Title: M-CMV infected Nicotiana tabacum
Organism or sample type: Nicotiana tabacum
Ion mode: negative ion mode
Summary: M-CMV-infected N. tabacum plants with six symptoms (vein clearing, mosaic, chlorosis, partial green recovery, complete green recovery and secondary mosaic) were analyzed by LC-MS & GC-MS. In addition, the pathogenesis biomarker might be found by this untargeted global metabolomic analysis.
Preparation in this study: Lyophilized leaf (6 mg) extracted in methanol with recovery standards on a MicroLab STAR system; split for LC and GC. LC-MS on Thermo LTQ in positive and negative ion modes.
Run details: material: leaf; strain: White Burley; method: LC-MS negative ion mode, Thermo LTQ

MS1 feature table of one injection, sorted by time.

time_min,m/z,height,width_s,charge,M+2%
6.06,823.4,1.8e3,10,-,-
6.06,474.5,1.7e3,8,-,-
6.06,609.5,1.6e3,7,-,-
6.06,387.1,1.2e3,9,-,-
6.06,628.7,1.0e3,7,-,-
6.06,797.7,9.2e2,5,-,-
6.07,277.4,2.8e3,15,-,-
6.07,611.0,2.0e3,12,-,-
6.07,606.8,2.0e3,16,-,-
6.07,945.7,1.9e3,5,-,-
6.07,706.5,1.9e3,11,-,-
6.07,463.7,1.8e3,6,-,-
6.07,652.7,1.7e3,10,-,-
6.07,479.6,1.7e3,8,-,-
6.07,515.3,1.6e3,5,-,-
6.07,906.4,1.4e3,4,-,-
6.07,453.4,1.2e3,2,-,-
6.07,722.7,1.2e3,11,-,-
6.07,496.4,7.3e2,3,-,-
6.07,423.6,5.4e3,10,-,-
6.07,381.5,4.0e3,3,-,-
6.07,464.5,4.0e3,8,-,-
6.07,689.1,3.4e3,6,-,-
6.07,696.7,1.9e3,5,-,-
6.07,301.4,1.1e3,4,-,-
6.07,235.2,9.7e2,8,-,-
6.08,639.3,4.8e3,8,1,-
6.08,407.3,4.5e3,7,-,-
6.08,398.8,4.2e3,3,-,-
6.08,537.5,2.4e3,13,1,-
6.08,160.3,2.2e3,13,-,-
6.08,932.4,2.2e3,2,-,-
6.08,679.5,2.0e3,4,-,-
6.08,896.3,2.0e3,2,-,-
6.08,857.7,1.8e3,4,-,-
6.08,801.9,1.6e3,3,-,-
6.08,385.3,1.4e3,8,-,-
6.08,930.9,1.3e3,3,-,-
6.08,154.2,1.2e3,11,-,-
6.08,676.8,1.0e3,4,-,-
6.08,485.6,1.0e3,6,-,-
6.08,303.4,9.5e2,5,-,-
6.08,783.7,7.2e2,2,-,-
6.09,724.7,2.4e3,5,-,-
6.09,957.2,2.3e3,10,-,-
6.09,935.7,2.2e3,5,-,-
6.09,313.2,2.1e3,4,-,-
6.09,869.4,1.8e3,4,-,-
6.09,779.1,1.7e3,4,-,-
6.09,829.7,1.7e3,4,-,-
6.09,596.9,1.7e3,4,-,-
6.09,903.4,1.6e3,6,-,-
6.09,98.0,1.4e3,5,-,-
6.09,780.8,9.3e2,4,-,-
6.09,815.5,8.5e2,4,-,-
6.09,865.3,8.2e2,6,-,-
6.09,195.1,6.8e2,3,-,-
6.10,354.8,4.3e3,5,-,-
6.10,672.7,3.1e3,7,-,-
6.10,178.3,2.7e3,3,-,-
6.10,810.7,2.4e3,10,-,-
6.10,396.8,2.2e3,8,-,-
6.10,339.4,2.1e3,11,-,-
6.10,699.7,2.0e3,8,-,-
6.10,412.9,1.7e3,3,-,-
6.10,607.7,1.5e3,16,-,-
6.10,909.8,1.3e3,4,-,-
6.10,978.0,9.0e2,5,-,-
6.10,565.6,8.6e2,8,-,-
6.10,155.1,3.1e3,49,-,-
6.10,118.1,2.8e3,15,-,-
6.10,793.7,2.2e3,16,-,-
6.10,687.2,2.2e3,6,-,-
6.10,535.7,2.0e3,3,-,-
6.10,691.1,2.0e3,5,-,-
6.10,439.9,1.6e3,2,-,-
6.10,952.4,1.4e3,3,-,-
6.10,802.9,1.2e3,2,-,-
6.10,703.4,1.0e3,3,-,-
6.11,113.0,3.7e3,67,-,-
6.11,858.4,3.7e3,2,-,-
6.11,688.3,2.4e3,6,-,-
6.11,822.4,2.2e3,12,-,-
6.11,350.9,1.9e3,4,-,-
6.11,201.2,1.9e3,18,-,-
6.11,932.9,1.7e3,4,-,-
6.11,954.4,1.7e3,5,-,-
6.11,937.4,1.7e3,7,-,-
6.11,625.3,1.5e3,5,-,-
6.11,893.1,1.4e3,13,-,-
6.11,571.7,1.3e3,3,-,-
6.11,341.4,1.3e3,8,-,-
6.11,704.3,1.1e3,4,-,-
6.11,951.6,1.1e3,5,-,-
6.11,576.6,1.1e3,3,-,-
6.11,598.5,1.1e3,4,-,-
6.12,654.8,4.8e3,10,-,-
6.12,818.2,3.1e3,7,-,-
6.12,685.4,2.0e3,7,-,-
6.12,371.3,2.0e3,12,-,-
